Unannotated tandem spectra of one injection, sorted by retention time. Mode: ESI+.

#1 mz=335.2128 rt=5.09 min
Ion m/z: 93.0697; 110.0931; 153.1005; 159.1163; 191.1413; 201.1623; 241.1434; 244.0915; 254.8665; 260.1592; 271.2068; 272.2062; 293.2193; 296.1641; 297.1780; 299.2024; 300.2080; 317.2052
abundance: 59; 43; 44; 46; 47; 100; 41; 41; 40; 53; 74; 76; 40; 41; 63; 68; 43; 69

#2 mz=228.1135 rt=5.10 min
Ion m/z: 145.9269; 163.5860
abundance: 39; 100

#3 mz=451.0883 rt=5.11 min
Ion m/z: 89.0598; 93.0422; 95.0743; 131.0663; 133.0875; 212.2020; 218.8577; 245.0929; 277.1164; 325.0702; 332.1629; 355.2586; 366.1298; 373.2714; 375.2263; 393.2238; 395.2212; 435.2195
abundance: 52; 44; 38; 40; 34; 100; 49; 37; 36; 43; 40; 33; 46; 51; 36; 50; 51; 32

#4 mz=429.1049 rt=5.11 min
Ion m/z: 80.9498; 85.0760; 110.0656; 147.0429; 147.1205; 149.0990; 170.0681; 254.2374; 297.1036; 316.2018; 341.0620; 343.0014; 366.1040; 385.0981; 387.0843; 405.1599; 425.2549; 425.3115
abundance: 32; 35; 33; 36; 52; 35; 33; 41; 40; 31; 100; 41; 33; 94; 28; 35; 47; 28

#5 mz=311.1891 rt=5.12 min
Ion m/z: 98.9819; 113.9627; 142.9370; 143.0115; 144.8827; 267.1747; 268.1404; 295.1713
abundance: 25; 18; 9; 100; 4; 13; 15; 18

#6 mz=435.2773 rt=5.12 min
Ion m/z: 171.1293; 187.1138; 196.9225; 219.0676; 228.1163; 311.2018; 314.2913; 322.9993; 357.3037; 361.2417; 365.1332; 373.9893; 376.2112; 393.1537; 417.2744; 418.2704; 419.2803; 429.1629
abundance: 42; 41; 46; 83; 66; 55; 56; 39; 51; 51; 43; 45; 46; 41; 100; 44; 53; 52

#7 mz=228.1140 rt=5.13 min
Ion m/z: 111.1172; 125.0603; 164.0898; 209.1916
abundance: 100; 78; 68; 44

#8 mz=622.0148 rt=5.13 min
Ion m/z: 87.0427; 132.9970; 177.1143; 203.1250; 208.9571; 227.9222; 237.0779; 247.0968; 309.9550; 310.0096; 385.0908; 393.2505; 393.9793; 394.1719; 401.2133; 450.9683; 540.0231; 619.8027
abundance: 44; 46; 41; 42; 50; 76; 89; 62; 43; 47; 49; 61; 54; 58; 50; 55; 100; 55

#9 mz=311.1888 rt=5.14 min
Ion m/z: 98.9821; 99.1144; 143.0089; 147.0730; 181.0823; 183.0671; 195.1324; 216.0534; 229.1924; 230.2469; 255.2097; 256.0218; 264.9342; 293.2408
abundance: 26; 14; 100; 14; 7; 13; 18; 6; 11; 13; 13; 13; 9; 6

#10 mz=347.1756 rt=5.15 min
Ion m/z: 87.0446; 129.0568; 136.9220; 140.0636; 165.1558; 203.0672; 206.0160; 208.1478; 219.0996; 221.1527; 231.1012; 275.1623; 283.2029; 285.1392; 285.1823; 308.7942; 309.1912; 331.2014
abundance: 20; 27; 17; 14; 17; 12; 12; 15; 100; 11; 31; 15; 21; 17; 13; 11; 13; 18

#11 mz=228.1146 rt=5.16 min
Ion m/z: 85.1023; 121.1046; 211.1237
abundance: 100; 31; 65

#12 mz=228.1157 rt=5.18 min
Ion m/z: 97.0898; 178.0846; 185.9229; 193.1253; 211.1667; 228.1172
abundance: 4; 17; 9; 14; 12; 100

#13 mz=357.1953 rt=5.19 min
Ion m/z: 117.0943; 145.0649; 171.0781; 180.0047; 268.2556; 295.2144; 317.2116; 319.2317; 328.8762; 332.3000; 339.1583; 339.1921; 340.1949; 341.1918; 347.1689; 355.3241
abundance: 15; 21; 14; 13; 15; 15; 27; 10; 11; 17; 13; 100; 26; 24; 15; 8

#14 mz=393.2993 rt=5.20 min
Ion m/z: 98.9808; 122.1594; 126.0513; 178.0628; 211.2123; 234.1909; 261.1834; 268.2630; 269.2665; 272.1575; 290.2429; 291.2449; 334.2938; 335.3041; 336.3036; 349.3331; 351.1058; 391.2864
abundance: 10; 11; 33; 12; 9; 17; 9; 73; 35; 10; 62; 26; 8; 100; 20; 12; 10; 17

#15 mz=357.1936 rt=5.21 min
Ion m/z: 173.0905; 181.1203; 205.0920; 231.1417; 256.2180; 269.2661; 271.2045; 324.2501; 339.1894; 343.0759; 355.1638; 355.2047
abundance: 33; 46; 30; 28; 43; 35; 14; 27; 100; 35; 35; 41

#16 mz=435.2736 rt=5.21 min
Ion m/z: 90.0787; 97.1041; 108.0883; 119.0842; 120.0900; 135.0813; 139.0492; 251.2729; 259.0872; 289.2361; 318.1609; 318.3221; 358.2076; 393.1512; 399.2096; 415.2119; 416.2100; 417.2139
abundance: 22; 29; 28; 100; 37; 18; 25; 18; 19; 23; 20; 17; 24; 21; 17; 27; 70; 48

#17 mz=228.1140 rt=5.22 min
Ion m/z: 173.0831; 181.9515; 193.1198
abundance: 100; 44; 17

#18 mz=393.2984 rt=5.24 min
Ion m/z: 103.0754; 149.0953; 195.1208; 268.2626; 309.1932; 317.2018; 349.3171; 364.1888; 373.1893
abundance: 9; 100; 43; 45; 12; 39; 70; 31; 34

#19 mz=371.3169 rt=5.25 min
Ion m/z: 268.2628; 269.2657; 270.2738
abundance: 100; 16; 1

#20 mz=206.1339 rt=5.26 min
Ion m/z: 76.0722; 107.0842; 164.1000; 170.1156; 188.1300; 189.9968; 206.1373
abundance: 4; 5; 5; 11; 18; 4; 100

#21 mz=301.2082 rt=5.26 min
Ion m/z: 109.1036; 123.1134; 133.1003; 135.1126; 144.0925; 147.1203; 173.1276; 177.1065; 193.1230; 194.1145; 201.1626; 209.1122; 215.1755; 217.1538; 244.1425; 255.2088; 256.2098; 268.2542
abundance: 21; 32; 37; 28; 28; 40; 21; 20; 65; 20; 53; 24; 22; 19; 32; 100; 31; 22

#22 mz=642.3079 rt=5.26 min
Ion m/z: 133.0840; 177.1137; 193.0506; 207.0584; 210.1189; 220.0995; 302.0945; 303.0842; 325.6738; 346.0964; 367.1474; 429.1215; 437.1946; 438.1994; 583.7762; 596.0523; 639.2825; 640.4612
abundance: 11; 10; 5; 4; 4; 4; 4; 5; 4; 4; 5; 5; 100; 20; 5; 4; 4; 19

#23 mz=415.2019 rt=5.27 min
Ion m/z: 99.0334; 119.0844; 135.0780; 151.0771; 231.0519; 262.1587; 263.2512; 280.1269; 307.9755; 308.1428; 318.2167; 351.1943; 359.2060; 361.2899; 385.4336; 396.1755; 413.3772; 415.2018
abundance: 8; 100; 13; 11; 7; 9; 7; 8; 5; 9; 8; 11; 16; 8; 8; 7; 7; 7

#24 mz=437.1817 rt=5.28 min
Ion m/z: 103.0747; 107.0717; 117.0900; 121.0315; 133.0853; 141.1271; 167.0364; 177.0931; 201.1114; 287.2091; 311.2097; 323.1695; 367.1923; 375.3242; 376.2263; 415.1460; 417.2788; 435.2860
abundance: 22; 17; 17; 19; 22; 14; 18; 13; 19; 15; 20; 16; 15; 15; 14; 14; 24; 100

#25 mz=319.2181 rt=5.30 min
Ion m/z: 110.1025; 111.1204; 149.1004; 160.0685; 179.1216; 187.1521; 193.1257; 198.1175; 199.1379; 231.1676; 255.2191; 271.2062; 273.2300; 274.2206; 275.2397; 301.2088; 317.2071; 319.2227
abundance: 24; 11; 18; 14; 14; 14; 26; 12; 11; 12; 14; 18; 59; 11; 11; 19; 17; 100

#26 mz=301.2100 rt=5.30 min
Ion m/z: 131.0849; 135.1151; 137.0860; 152.1106; 193.1271; 217.1045; 237.1564; 241.0929; 243.1381; 254.2071; 255.2071; 258.2531; 259.1228; 259.2470; 264.0232; 284.2917; 299.2465; 299.3237
abundance: 100; 79; 31; 35; 43; 59; 51; 53; 37; 40; 88; 63; 46; 52; 57; 34; 60; 68

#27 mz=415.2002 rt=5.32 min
Ion m/z: 102.0601; 109.0621; 113.0732; 119.0863; 120.0873; 127.0750; 135.0779; 165.0592; 179.1391; 189.1632; 281.1717; 337.9207; 355.1843; 373.1745; 377.1642; 381.2088; 397.1904; 413.2632
abundance: 20; 21; 22; 100; 28; 28; 21; 19; 19; 21; 20; 18; 31; 16; 16; 17; 15; 36

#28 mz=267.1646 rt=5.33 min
Ion m/z: 98.9842; 111.1154; 139.0558; 185.0122; 225.0524; 258.1519; 267.1648
abundance: 100; 14; 15; 11; 17; 13; 9

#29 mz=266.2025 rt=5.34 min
Ion m/z: 98.9855; 111.1143; 116.9986; 149.0112; 195.1361; 264.2365
abundance: 100; 6; 12; 13; 4; 15

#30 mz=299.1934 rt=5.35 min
Ion m/z: 109.1119; 125.0965; 155.0858; 156.0907; 159.1149; 184.1253; 185.1400; 197.1328; 198.1385; 211.1485; 239.1940; 253.1936; 254.2010; 257.1816; 271.2108; 282.1997; 283.0395; 283.1706
abundance: 8; 9; 35; 12; 18; 9; 10; 15; 12; 19; 7; 100; 11; 9; 7; 9; 10; 7

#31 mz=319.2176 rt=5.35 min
Ion m/z: 107.0842; 109.0677; 147.1155; 156.0991; 168.1416; 214.1696; 244.1496; 255.2123; 271.2035; 272.2309; 273.2237; 273.2721; 274.2286; 285.1809; 301.2118; 302.2250; 303.1901; 317.2120
abundance: 13; 10; 11; 10; 11; 9; 13; 29; 18; 9; 100; 10; 11; 14; 12; 16; 12; 14

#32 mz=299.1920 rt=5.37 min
Ion m/z: 95.0872; 171.1194; 183.1154; 183.1742; 187.1521; 193.1213; 197.1306; 199.1492; 211.1202; 211.1549; 222.1337; 253.1958; 254.1928; 255.2059; 257.2471; 281.1825; 297.1495; 297.2082
abundance: 12; 9; 11; 8; 10; 10; 14; 8; 10; 14; 8; 100; 13; 22; 8; 10; 8; 9

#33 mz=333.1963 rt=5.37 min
Ion m/z: 150.1129; 185.1272; 213.1245; 215.1323; 217.1295; 226.2161; 227.2183; 229.1583; 243.1731; 251.1776; 269.1925; 271.2072; 287.2024; 288.2039; 289.2152; 312.2362; 315.1900; 331.1827
abundance: 7; 7; 19; 8; 10; 100; 15; 9; 11; 7; 19; 13; 29; 13; 8; 7; 13; 9

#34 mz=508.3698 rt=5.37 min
Ion m/z: 123.0458; 169.0537; 200.1477; 214.0803; 226.2182; 264.1988; 270.2391; 291.0663; 314.2656; 315.2666; 337.2068; 358.2954; 359.2891; 402.3215; 403.3228; 447.3518; 490.3802; 491.3818
abundance: 19; 14; 13; 17; 13; 23; 44; 16; 47; 19; 13; 100; 26; 80; 27; 14; 52; 18

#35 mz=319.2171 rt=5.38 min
Ion m/z: 91.0527; 93.0701; 109.1018; 149.0923; 163.1097; 164.1148; 173.1315; 199.1473; 238.0686; 255.2113; 256.2088; 273.2197; 274.2215; 275.2222; 276.2428; 301.2116; 302.2207; 317.2113
abundance: 15; 11; 15; 11; 13; 24; 11; 22; 10; 23; 11; 100; 19; 12; 11; 20; 11; 14

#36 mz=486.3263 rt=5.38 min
Ion m/z: 147.1222; 193.0533; 195.1161; 230.1374; 262.0937; 262.1599; 350.1378; 360.2184; 376.0546; 389.0943; 398.1491; 434.2803; 448.2407; 454.2670; 467.3272; 468.2144; 469.2969; 483.8149
abundance: 49; 43; 46; 44; 47; 52; 45; 46; 49; 63; 100; 43; 44; 45; 93; 64; 44; 53

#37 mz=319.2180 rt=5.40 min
Ion m/z: 91.0572; 111.1188; 166.0844; 183.1365; 185.1527; 191.1791; 201.1623; 245.2336; 247.1711; 253.1986; 255.2079; 273.2383; 275.2360; 291.2352; 299.1995; 301.2242; 317.2087; 317.6989
abundance: 42; 42; 46; 45; 50; 42; 48; 59; 44; 52; 53; 58; 51; 100; 55; 49; 54; 42

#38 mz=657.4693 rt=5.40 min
Ion m/z: 124.0842; 175.1383; 177.0789; 177.1148; 233.1754; 270.2386; 358.2969; 359.2919; 402.3185; 403.3162; 446.3459; 489.7803; 490.3753; 530.1116; 534.3912; 580.3132; 640.4667; 641.4725
abundance: 20; 15; 17; 24; 16; 24; 54; 20; 62; 21; 67; 14; 54; 16; 34; 19; 100; 37

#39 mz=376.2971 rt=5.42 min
Ion m/z: 81.0712; 177.1126; 189.1667; 194.1415; 211.1319; 226.2187; 226.8043; 227.2190; 229.2239; 261.1308; 273.0565; 281.7184; 314.1006; 317.2080; 357.2362; 374.1587
abundance: 4; 4; 6; 5; 4; 100; 1; 19; 2; 5; 6; 1; 6; 5; 2; 5

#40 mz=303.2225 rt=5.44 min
Ion m/z: 109.1035; 121.0997; 123.1147; 127.0804; 136.9213; 149.1323; 199.1514; 219.1308; 239.1752; 240.2354; 255.2093; 257.1989; 257.2281; 283.1781; 285.2228; 286.2236; 301.2098; 301.2895
abundance: 33; 38; 30; 25; 22; 37; 22; 24; 20; 21; 20; 20; 100; 22; 32; 33; 38; 50

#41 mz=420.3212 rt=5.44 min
Ion m/z: 103.0754; 114.1009; 154.9660; 201.1254; 225.1728; 226.2148; 227.2216; 228.2291; 238.1756; 239.1714; 249.1617; 252.9327; 253.9537; 292.1629; 306.8655; 317.2188; 359.2215; 402.3159
abundance: 10; 10; 6; 9; 10; 100; 22; 10; 8; 9; 11; 4; 11; 5; 4; 4; 7; 7

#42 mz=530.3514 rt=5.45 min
Ion m/z: 149.0921; 155.0990; 171.1055; 226.2268; 229.1420; 245.1331; 254.2450; 255.2493; 283.1962; 302.2219; 325.1909; 373.1169; 379.1347; 400.2930; 407.3244; 425.2897; 487.2993; 511.2619
abundance: 42; 61; 56; 44; 40; 38; 61; 100; 42; 38; 46; 44; 44; 39; 44; 37; 40; 42

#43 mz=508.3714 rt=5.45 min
Ion m/z: 207.1490; 226.2160; 227.2203; 230.1166; 235.0810; 253.2065; 254.2309; 263.0107; 323.2422; 326.2133; 330.2394; 339.2137; 350.9763; 464.3517; 465.3574; 466.2177; 469.1932; 484.3084
abundance: 7; 100; 11; 9; 10; 8; 11; 7; 8; 14; 8; 10; 7; 15; 9; 9; 9; 11

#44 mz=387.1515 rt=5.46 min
Ion m/z: 154.9288; 172.9404; 204.1502; 205.0829; 272.8522; 282.2903; 295.2371; 302.2038; 305.1144; 322.1145; 324.1297; 341.1327; 342.1326; 346.1224; 359.1385; 364.1603; 371.1887; 385.1642
abundance: 17; 15; 15; 22; 22; 26; 25; 13; 33; 13; 14; 100; 26; 15; 24; 14; 21; 15

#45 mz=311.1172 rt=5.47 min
Ion m/z: 107.0872; 113.1291; 142.9350; 143.0085; 153.1603; 239.1799; 277.1750
abundance: 54; 27; 100; 51; 59; 71; 42

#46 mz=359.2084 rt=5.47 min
Ion m/z: 109.0995; 220.1685; 222.1366; 239.1942; 255.2151; 277.1674; 288.2177; 293.2085; 300.1616; 301.2207; 319.2488; 320.0614; 341.1986; 342.2064; 342.2943; 357.2086; 357.2790; 359.2137
abundance: 14; 9; 6; 12; 11; 14; 9; 11; 7; 11; 9; 9; 9; 10; 12; 16; 9; 100

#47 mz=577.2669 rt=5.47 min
Ion m/z: 85.0629; 117.0530; 133.0874; 157.0932; 179.0728; 193.0521; 289.1573; 291.1440; 305.1667; 311.1250; 314.1299; 319.2260; 382.2258; 477.2856; 552.3133; 569.3485; 575.3614; 575.4000
abundance: 8; 8; 9; 8; 8; 9; 9; 10; 12; 100; 8; 9; 9; 10; 8; 9; 12; 15

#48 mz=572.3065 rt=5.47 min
Ion m/z: 120.9546; 148.1046; 159.1327; 240.2366; 243.1479; 248.1150; 289.1412; 307.1590; 330.1684; 331.1828; 342.0588; 349.2305; 439.2101; 477.1688; 485.2570; 554.4393; 555.2668; 555.3358
abundance: 29; 13; 16; 19; 15; 13; 100; 13; 12; 10; 13; 12; 9; 17; 12; 13; 13; 10

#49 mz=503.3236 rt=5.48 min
Ion m/z: 161.1279; 163.1465; 187.1469; 189.1606; 201.1632; 209.1514; 235.1710; 247.1697; 261.1841; 393.3142; 394.3199; 411.3232; 412.3303; 421.3151; 439.3282; 440.3266; 457.3308; 458.3365
abundance: 5; 5; 20; 5; 5; 5; 7; 7; 5; 25; 6; 45; 10; 4; 14; 6; 100; 23

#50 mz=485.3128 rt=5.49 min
Ion m/z: 121.0996; 133.1015; 163.1457; 187.1486; 188.1459; 189.1625; 205.1585; 221.1508; 261.1872; 393.3169; 394.3184; 411.3237; 421.3175; 439.3200; 440.3222; 457.3298; 458.3267; 467.3157
abundance: 16; 19; 18; 65; 19; 22; 19; 16; 15; 78; 18; 100; 15; 47; 15; 62; 18; 27

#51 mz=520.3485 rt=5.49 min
Ion m/z: 89.0639; 161.1384; 187.1463; 188.1514; 191.1854; 207.1435; 237.1800; 321.8488; 393.3182; 395.2989; 411.3289; 412.3304; 439.3177; 457.3265; 458.3305; 459.3359; 485.3308; 486.3369
abundance: 20; 11; 17; 13; 11; 11; 15; 11; 28; 12; 23; 19; 11; 100; 29; 15; 17; 17

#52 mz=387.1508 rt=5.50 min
Ion m/z: 133.0893; 138.9140; 172.9377; 231.0943; 267.2330; 282.2841; 283.2826; 305.1085; 323.1179; 329.2074; 341.1317; 346.1259; 348.1982; 348.2883; 353.2730; 359.1422; 364.1480; 385.2447
abundance: 22; 21; 18; 13; 16; 30; 13; 19; 11; 13; 100; 19; 23; 12; 12; 14; 57; 21

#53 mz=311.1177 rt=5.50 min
Ion m/z: 98.9859; 106.0764; 123.1161; 141.1232; 149.1335; 151.1127; 169.1253; 189.1678; 207.0667; 210.1310; 215.1708; 218.0147; 233.2220; 244.0218; 247.2113; 265.1604; 267.1695
abundance: 98; 57; 73; 55; 100; 79; 49; 73; 35; 19; 37; 46; 84; 34; 48; 32; 58

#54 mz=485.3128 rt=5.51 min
Ion m/z: 122.1011; 147.0993; 165.1687; 167.1066; 185.1271; 187.1466; 188.1046; 190.1654; 228.1232; 247.1663; 317.1501; 317.2298; 377.2783; 393.3148; 411.3239; 439.3198; 457.3282; 458.3400
abundance: 30; 34; 30; 26; 25; 56; 30; 25; 24; 42; 25; 24; 26; 36; 100; 54; 67; 24

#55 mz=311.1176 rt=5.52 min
Ion m/z: 91.0544; 142.9332; 215.0312; 216.1877; 221.1481; 229.1474; 235.0563; 293.2123; 294.1907; 294.2369; 295.1484; 295.2250
abundance: 65; 17; 72; 47; 18; 56; 45; 48; 43; 49; 31; 100

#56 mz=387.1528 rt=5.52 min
Ion m/z: 115.0509; 120.0121; 136.9209; 138.9165; 144.0863; 147.0995; 207.1150; 283.2777; 305.1143; 307.2577; 311.1197; 323.1180; 325.1744; 327.0724; 341.1350; 341.2068; 364.1478; 371.2021
abundance: 27; 23; 33; 45; 38; 32; 26; 25; 60; 30; 34; 58; 46; 31; 100; 32; 62; 27

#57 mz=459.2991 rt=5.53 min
Ion m/z: 187.1496; 188.1584; 189.1305; 191.1398; 213.1683; 221.1516; 229.1967; 235.1699; 247.1670; 370.2842; 393.2819; 395.2942; 396.3050; 439.2784; 441.3025; 442.3055; 443.3109; 457.3683
abundance: 18; 7; 6; 7; 7; 7; 8; 8; 9; 8; 13; 37; 8; 10; 100; 28; 12; 7

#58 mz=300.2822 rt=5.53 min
Ion m/z: 91.0548; 133.1059; 135.1154; 157.0990; 188.1530; 196.1702; 210.8529; 211.1416; 221.1389; 227.0722; 253.1930; 255.1355; 255.2068; 263.1798; 271.2837; 275.2542; 281.1987; 284.1698
abundance: 51; 59; 35; 43; 37; 39; 25; 25; 46; 30; 100; 41; 47; 17; 29; 33; 31; 12

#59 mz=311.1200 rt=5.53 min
Ion m/z: 142.9335; 156.8927; 157.0301; 182.0777; 227.1306; 237.1641; 251.1055; 265.2470; 277.1555; 293.2117; 294.2160; 295.2691; 309.2023; 309.2360; 311.1234
abundance: 23; 19; 11; 19; 15; 13; 9; 14; 8; 33; 18; 4; 6; 14; 100

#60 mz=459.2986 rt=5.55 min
Ion m/z: 109.0897; 187.1473; 188.1540; 247.1691; 273.1541; 287.1939; 299.1989; 335.2791; 369.2845; 377.2805; 395.2934; 396.3015; 423.2921; 441.2993; 442.3024; 443.3054; 457.2796; 457.3215
abundance: 6; 25; 4; 10; 4; 4; 5; 5; 5; 14; 27; 17; 9; 100; 30; 9; 5; 5

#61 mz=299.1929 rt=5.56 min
Ion m/z: 107.0847; 155.0863; 159.1185; 173.1318; 183.1114; 195.1247; 197.1387; 198.1426; 211.1489; 212.1483; 221.1312; 225.1654; 229.1237; 239.1465; 253.1952; 254.2011; 263.1786; 281.1866
abundance: 5; 7; 12; 8; 7; 5; 10; 5; 25; 15; 7; 5; 6; 5; 100; 24; 7; 7

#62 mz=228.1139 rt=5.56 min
Ion m/z: 139.0019; 183.0800; 186.8330; 211.1252; 211.1478; 228.1178
abundance: 11; 12; 10; 22; 9; 100

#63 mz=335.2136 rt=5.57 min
Ion m/z: 145.1008; 173.0998; 179.1160; 209.1399; 223.0682; 225.0383; 243.2090; 253.1886; 261.2144; 277.1842; 289.1901; 289.2163; 299.1970; 317.2072; 318.2032; 321.2477; 333.2303; 335.2185
abundance: 16; 14; 12; 18; 17; 13; 13; 19; 13; 13; 11; 50; 14; 13; 17; 15; 16; 100

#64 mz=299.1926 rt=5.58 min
Ion m/z: 104.0696; 115.0774; 133.1016; 155.0869; 159.1152; 169.0981; 171.1201; 173.1365; 183.1134; 197.1309; 211.1491; 212.1507; 239.1741; 253.1946; 254.1989; 255.2103; 281.1877; 282.1985
abundance: 4; 5; 6; 5; 6; 7; 9; 5; 10; 12; 25; 7; 5; 100; 28; 4; 13; 6

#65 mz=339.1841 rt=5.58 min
Ion m/z: 95.0892; 133.1013; 149.1257; 181.1257; 189.0448; 212.2407; 235.1461; 273.2325; 274.2356; 275.2381; 293.2434; 301.2169; 317.1721; 321.1814; 321.2395; 322.1854; 331.1924; 337.2468
abundance: 6; 6; 6; 7; 6; 6; 8; 6; 6; 6; 9; 10; 6; 100; 13; 24; 6; 7

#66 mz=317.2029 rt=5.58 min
Ion m/z: 147.1143; 149.0885; 160.1196; 163.1101; 169.1138; 189.1286; 199.1458; 200.1540; 211.1467; 213.1619; 229.1941; 231.1693; 253.1953; 269.1903; 271.2062; 273.2219; 299.2000; 300.2053
abundance: 50; 41; 42; 46; 45; 41; 39; 63; 57; 66; 39; 41; 100; 73; 91; 39; 63; 71

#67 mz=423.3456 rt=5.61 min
Ion m/z: 320.2944; 321.2981; 322.3049
abundance: 100; 27; 1

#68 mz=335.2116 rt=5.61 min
Ion m/z: 119.0845; 131.0873; 159.1137; 175.1532; 187.1542; 189.0905; 197.1322; 198.1378; 201.1637; 203.1066; 210.1411; 253.1917; 260.1746; 287.2079; 290.2241; 299.1943; 317.2135; 318.2166
abundance: 50; 62; 100; 26; 33; 27; 37; 27; 88; 26; 35; 29; 31; 30; 34; 34; 92; 39

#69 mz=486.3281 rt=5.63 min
Ion m/z: 233.0822; 275.0549; 277.1004; 286.0771; 305.1652; 325.1099; 327.2083; 335.6546; 341.8774; 367.2413; 377.2532; 384.2208; 391.2340; 425.3051; 445.3077; 467.3567; 480.0475; 480.3008
abundance: 96; 73; 56; 61; 55; 50; 53; 59; 58; 63; 76; 50; 60; 88; 53; 100; 55; 74

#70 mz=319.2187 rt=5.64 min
Ion m/z: 161.1361; 163.1122; 173.1324; 181.1211; 187.1091; 191.1085; 191.1460; 193.1159; 199.1465; 203.1627; 217.1610; 253.2025; 255.2140; 273.2202; 296.8902; 317.1478; 317.2232; 317.6906
abundance: 64; 42; 79; 38; 37; 48; 52; 45; 100; 60; 77; 46; 47; 74; 44; 38; 55; 93

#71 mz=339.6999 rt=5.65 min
Ion m/z: 89.0627; 107.0691; 149.1357; 161.0993; 186.1360; 187.0286; 203.1753; 239.1732; 259.2064; 261.2402; 269.2704; 277.2166; 281.1991; 295.2178; 297.1841; 302.2095; 321.2177
abundance: 100; 89; 37; 55; 50; 33; 49; 49; 55; 40; 48; 47; 39; 30; 44; 28; 40

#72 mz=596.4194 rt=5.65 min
Ion m/z: 133.0912; 137.1284; 149.0250; 163.0202; 181.0358; 267.2066; 327.2023; 402.3228; 403.3304; 404.3220; 432.2141; 462.3196; 467.9271; 485.3232; 520.3441; 571.3120; 583.3878; 593.3831
abundance: 28; 24; 22; 26; 19; 30; 26; 100; 24; 21; 33; 22; 20; 23; 19; 21; 25; 21

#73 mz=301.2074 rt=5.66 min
Ion m/z: 99.0810; 123.1149; 153.0910; 161.1363; 169.1021; 171.1141; 184.1330; 185.1310; 197.1358; 199.1129; 212.1553; 229.2074; 239.0331; 255.2108; 256.2163; 257.2224; 283.2032; 299.1956
abundance: 13; 24; 17; 11; 17; 22; 26; 12; 34; 18; 23; 11; 21; 100; 31; 11; 17; 24

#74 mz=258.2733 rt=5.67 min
Ion m/z: 161.1447; 202.1201; 217.1447; 240.2689; 242.1068
abundance: 48; 42; 43; 100; 66

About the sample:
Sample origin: Homo sapiens
MS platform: maXis
Preparation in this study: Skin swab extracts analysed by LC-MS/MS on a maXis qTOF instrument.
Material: skin swab extract
Project: skin swabs
